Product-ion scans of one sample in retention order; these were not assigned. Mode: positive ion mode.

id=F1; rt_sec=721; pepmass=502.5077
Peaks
226.9503 = 100; 252.8791 = 47; 294.9290 = 50; 362.9325 = 37
364.9270 = 36; 368.8582 = 40; 388.8679 = 38; 389.8419 = 39
468.2948 = 41; 500.5304 = 59

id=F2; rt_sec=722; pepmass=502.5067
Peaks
105.0610 = 27; 158.9632 = 54; 226.9516 = 100; 227.9519 = 37
363.9286 = 27; 432.7565 = 30; 435.1655 = 30; 452.1438 = 32
499.3442 = 40; 500.5155 = 41

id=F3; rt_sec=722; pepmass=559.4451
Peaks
226.9497 = 83; 227.2105 = 51; 227.9480 = 51; 279.1849 = 100
280.1882 = 59; 296.9433 = 54; 465.8101 = 61; 502.4909 = 54
502.5935 = 61; 514.3885 = 52

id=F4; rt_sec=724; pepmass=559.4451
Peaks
151.0226 = 29; 226.9547 = 63; 279.1912 = 40; 302.1774 = 29
306.2357 = 28; 352.9030 = 28; 362.9233 = 58; 430.9144 = 100
525.3221 = 27; 556.4397 = 49

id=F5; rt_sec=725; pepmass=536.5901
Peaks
189.1768 = 66; 226.9482 = 69; 242.9364 = 69; 284.2887 = 91
284.3324 = 100; 310.8047 = 62; 471.7719 = 65; 529.8808 = 59
534.4954 = 61; 534.8360 = 78

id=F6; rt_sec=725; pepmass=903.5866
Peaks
226.9507 = 100; 352.8867 = 15; 362.9236 = 46; 430.9149 = 29
498.8959 = 18; 566.8864 = 23; 634.8753 = 35; 702.8608 = 14
703.8828 = 17; 770.8559 = 19

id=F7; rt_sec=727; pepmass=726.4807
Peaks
685.4365 = 100; 686.4402 = 48; 687.4446 = 16

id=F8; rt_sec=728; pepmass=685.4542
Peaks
685.3228 = 1; 685.4397 = 100

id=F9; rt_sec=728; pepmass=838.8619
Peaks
158.9590 = 24; 173.0799 = 15; 177.1325 = 19; 226.9497 = 100
430.9149 = 31; 498.8952 = 19; 566.8901 = 44; 567.8992 = 23
634.8720 = 34; 702.8632 = 35

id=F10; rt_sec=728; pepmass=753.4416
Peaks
226.9494 = 8; 685.4375 = 100; 686.4420 = 48; 687.4445 = 9
693.3583 = 10; 709.3824 = 39; 710.3811 = 22; 711.3804 = 28
712.3812 = 25; 713.3859 = 8

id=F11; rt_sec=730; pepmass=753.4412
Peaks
158.9630 = 17; 226.9490 = 13; 685.4344 = 100; 686.4404 = 64
687.4380 = 22; 709.3787 = 47; 710.3803 = 36; 711.3768 = 54
712.3721 = 19; 713.3922 = 13

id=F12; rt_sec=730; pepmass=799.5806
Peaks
136.1112 = 100; 137.1085 = 20; 158.9620 = 17; 226.9481 = 32
294.9408 = 15; 362.9178 = 23; 430.9122 = 23; 488.8732 = 12
498.8994 = 14; 634.8824 = 14

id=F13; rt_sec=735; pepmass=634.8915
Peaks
158.9610 = 83; 226.9488 = 79; 294.9399 = 15; 362.9263 = 100
430.9120 = 87; 432.9086 = 11; 494.5585 = 11; 498.9003 = 27
515.9018 = 9; 632.4787 = 12

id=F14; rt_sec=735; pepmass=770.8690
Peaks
158.9603 = 13; 226.9487 = 100; 362.9211 = 25; 401.2220 = 8
430.9107 = 55; 431.8997 = 7; 498.8983 = 45; 566.8840 = 33
634.8788 = 21; 634.9981 = 8

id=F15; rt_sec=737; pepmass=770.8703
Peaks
108.0810 = 14; 158.9623 = 16; 226.9502 = 100; 294.9402 = 9
362.9255 = 35; 430.9166 = 38; 498.8983 = 57; 566.8881 = 29
634.8810 = 31; 702.8815 = 11

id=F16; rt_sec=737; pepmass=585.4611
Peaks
189.0373 = 44; 226.9503 = 77; 294.9414 = 50; 305.2100 = 73
310.9136 = 47; 347.2375 = 66; 362.9466 = 47; 381.9453 = 56
489.4830 = 46; 583.4464 = 100

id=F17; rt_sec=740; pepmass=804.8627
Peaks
146.1176 = 100; 158.9798 = 7; 226.9518 = 39; 294.9492 = 6
362.9254 = 9; 363.9254 = 6; 430.9132 = 20; 498.9082 = 6
634.8816 = 10; 802.7409 = 7

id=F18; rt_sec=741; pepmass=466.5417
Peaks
156.0711 = 62; 159.9692 = 85; 226.9475 = 100; 228.9597 = 74
229.0440 = 69; 401.0044 = 75; 402.8280 = 82; 424.4100 = 64
452.3319 = 66; 462.4073 = 64

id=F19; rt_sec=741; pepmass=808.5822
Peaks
95.9818 = 5; 146.0402 = 5; 146.1153 = 100; 147.1487 = 5
226.9523 = 14; 294.9369 = 7; 362.9235 = 7; 501.8996 = 5
566.8842 = 8; 771.8530 = 5

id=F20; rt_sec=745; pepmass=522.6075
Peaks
163.1402 = 35; 184.8883 = 34; 216.9139 = 46; 270.3130 = 61
318.9642 = 32; 385.9004 = 48; 388.8359 = 33; 446.5261 = 42
520.5673 = 100; 520.6436 = 32

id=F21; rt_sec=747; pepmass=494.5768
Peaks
158.9634 = 13; 226.9505 = 100; 292.9642 = 7; 294.9388 = 10
362.9218 = 8; 381.2924 = 9; 413.3889 = 6; 430.9055 = 13
491.3982 = 7; 491.5526 = 7

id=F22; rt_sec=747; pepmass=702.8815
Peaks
158.9617 = 23; 226.9501 = 87; 294.9348 = 16; 362.9235 = 45
430.9078 = 100; 431.9166 = 11; 465.2987 = 10; 498.9017 = 34
499.9126 = 11; 566.8862 = 23

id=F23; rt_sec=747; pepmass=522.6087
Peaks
184.8851 = 58; 237.1319 = 50; 245.1220 = 43; 269.0923 = 49
320.8548 = 44; 330.8415 = 43; 388.8471 = 63; 430.9115 = 50
519.5563 = 58; 520.5739 = 100

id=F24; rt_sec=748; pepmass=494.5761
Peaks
158.9594 = 11; 226.9491 = 100; 242.2838 = 12; 294.9393 = 11
350.8222 = 7; 362.9254 = 25; 420.8813 = 7; 430.9179 = 14
492.4630 = 9; 492.5417 = 10

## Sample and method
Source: Cyanobacteria
Acquired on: maXis
Study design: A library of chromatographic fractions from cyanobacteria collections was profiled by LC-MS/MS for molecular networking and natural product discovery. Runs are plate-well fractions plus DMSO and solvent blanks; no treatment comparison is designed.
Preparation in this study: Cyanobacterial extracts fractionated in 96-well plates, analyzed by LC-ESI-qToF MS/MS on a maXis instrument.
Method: LC-ESI-qToF MS/MS, maXis
Dataset: Cyanobacteria
